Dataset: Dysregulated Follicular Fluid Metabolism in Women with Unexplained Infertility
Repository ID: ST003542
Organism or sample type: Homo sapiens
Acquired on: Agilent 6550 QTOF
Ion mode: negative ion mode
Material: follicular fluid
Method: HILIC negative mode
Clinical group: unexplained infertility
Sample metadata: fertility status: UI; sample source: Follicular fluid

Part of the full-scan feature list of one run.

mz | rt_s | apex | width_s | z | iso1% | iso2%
859.0227 | 174 | 1.2e3 | 26 | - | - | -
608.3122 | 180 | 2.9e3 | 42 | - | - | -
598.2824 | 180 | 1.9e3 | 78 | - | - | -
492.3625 | 180 | 1.8e3 | 33 | - | - | -
441.0878 | 180 | 1.8e3 | 20 | - | - | -
808.5269 | 180 | 1.7e3 | 23 | - | - | -
537.3259 | 180 | 1.3e3 | 47 | - | - | -
207.1359 | 180 | 1.2e3 | 23 | - | - | -
536.3967 | 180 | 1.2e3 | 81 | - | - | -
580.4961 | 180 | 1.2e3 | 28 | - | - | -
955.0359 | 180 | 1.1e3 | 68 | - | - | -
497.2883 | 180 | 1.0e3 | 20 | - | - | -
466.2906 | 183 | 2.7e3 | 70 | - | - | -
986.7488 | 183 | 2.0e3 | 35 | 1 | 50 | -
810.5329 | 183 | 1.6e3 | 17 | - | - | -
577.1289 | 183 | 1.6e3 | 17 | - | - | -
973.0359 | 183 | 1.2e3 | 91 | - | - | -
467.2920 | 188 | 2.5e3 | 48 | - | - | -
988.7633 | 188 | 2.4e3 | 52 | 1 | 56 | -
660.3445 | 188 | 2.3e3 | 35 | - | - | -
623.3358 | 188 | 2.1e3 | 63 | - | - | -
546.4184 | 188 | 2.0e3 | 85 | - | - | -
538.3117 | 188 | 1.8e3 | 57 | - | - | -
187.9995 | 188 | 1.3e3 | 21 | - | - | -
538.2619 | 188 | 1.2e3 | 36 | - | - | -
922.4548 | 188 | 1.1e3 | 17 | - | - | -
329.2293 | 191 | 2.4e3 | 65 | - | - | -
630.9550 | 191 | 2.4e3 | 32 | - | - | -
960.7337 | 191 | 1.5e3 | 30 | 1 | 70 | -
566.4450 | 191 | 1.0e3 | 47 | - | - | -
863.0242 | 191 | 1.0e3 | 30 | - | - | -
698.9048 | 191 | 8.6e2 | 18 | - | - | -
466.3239 | 197 | 2.7e3 | 60 | - | - | -
427.3161 | 197 | 1.9e3 | 36 | - | - | -
110.0228 | 197 | 1.8e3 | 26 | - | - | -
818.9136 | 197 | 1.5e3 | 26 | - | - | -
725.0092 | 197 | 9.2e2 | 32 | - | - | -
443.3089 | 201 | 2.5e3 | 62 | - | - | -
200.0533 | 201 | 2.2e3 | 32 | - | - | -
533.3778 | 201 | 2.2e3 | 93 | - | - | -
646.2126 | 201 | 1.9e3 | 74 | - | - | -
512.2925 | 201 | 1.5e3 | 32 | - | - | -
327.2851 | 201 | 1.1e3 | 18 | - | - | -
628.2271 | 201 | 9.9e2 | 41 | - | - | -
962.7476 | 201 | 9.5e2 | 23 | - | - | -
673.0124 | 201 | 9.4e2 | 32 | - | - | -
573.4867 | 206 | 2.1e3 | 64 | - | - | -
592.2497 | 206 | 1.7e3 | 68 | - | - | -
664.1829 | 206 | 1.5e3 | 29 | - | - | -
983.0297 | 206 | 1.3e3 | 39 | - | - | -
123.8991 | 206 | 1.1e3 | 33 | - | - | -
771.0156 | 206 | 1.0e3 | 42 | - | - | -
803.0136 | 206 | 9.9e2 | 37 | - | - | -
643.0101 | 206 | 9.7e2 | 33 | - | - | -
520.4027 | 209 | 2.8e3 | 109 | - | - | -
437.3239 | 209 | 2.2e3 | 109 | - | - | -
648.2092 | 209 | 2.0e3 | 68 | - | - | -
429.2600 | 209 | 1.6e3 | 42 | - | - | -
152.0329 | 209 | 1.6e3 | 57 | - | - | -
435.3065 | 209 | 1.4e3 | 59 | - | - | -
605.2308 | 209 | 1.4e3 | 55 | - | - | -
761.0191 | 209 | 1.3e3 | 19 | - | - | -
964.7638 | 209 | 1.1e3 | 19 | - | - | -
598.4634 | 209 | 1.1e3 | 42 | - | - | -
160.8390 | 215 | 2.7e3 | 123 | - | - | -
429.2938 | 215 | 2.2e3 | 37 | - | - | -
466.3538 | 215 | 1.8e3 | 91 | - | - | -
162.0169 | 215 | 1.4e3 | 96 | - | - | -
507.3620 | 215 | 1.4e3 | 54 | - | - | -
607.4487 | 215 | 1.3e3 | 45 | - | - | -
781.0161 | 215 | 1.2e3 | 104 | - | - | -
662.1859 | 215 | 1.2e3 | 37 | - | - | -
116.9933 | 215 | 1.1e3 | 31 | - | - | -
663.0097 | 215 | 1.1e3 | 51 | - | - | -
257.0652 | 215 | 1.0e3 | 35 | - | - | -
288.0632 | 215 | 9.0e2 | 45 | - | - | -
416.1219 | 220 | 2.4e3 | 74 | - | - | -
461.3223 | 220 | 2.2e3 | 95 | - | - | -
511.3935 | 220 | 1.8e3 | 75 | - | - | -
177.0378 | 220 | 1.7e3 | 49 | - | - | -
609.4658 | 220 | 1.5e3 | 86 | - | - | -
394.2778 | 220 | 1.0e3 | 42 | - | - | -
643.2359 | 225 | 1.5e3 | 59 | - | - | -
265.0910 | 225 | 1.3e3 | 54 | - | - | -
276.0446 | 225 | 1.3e3 | 35 | - | - | -
479.3337 | 225 | 1.0e3 | 45 | - | - | -
110.9732 | 230 | 1.8e3 | 31 | - | - | -
529.2448 | 236 | 2.7e3 | 66 | - | - | -
896.5747 | 236 | 2.5e3 | 27 | - | - | -
879.5696 | 236 | 2.0e3 | 42 | - | - | -
149.9919 | 236 | 1.5e3 | 132 | - | - | -
881.5725 | 236 | 1.1e3 | 21 | - | - | -
162.8361 | 240 | 2.4e3 | 107 | - | - | -
485.2174 | 240 | 2.2e3 | 71 | - | - | -
797.4881 | 240 | 2.1e3 | 37 | - | - | -
908.5974 | 240 | 1.9e3 | 42 | 1 | 71 | -
929.0316 | 240 | 1.5e3 | 137 | - | - | -
971.0273 | 240 | 1.4e3 | 52 | - | - | -
865.0239 | 240 | 1.2e3 | 122 | - | - | -
763.0159 | 240 | 1.2e3 | 73 | - | - | -
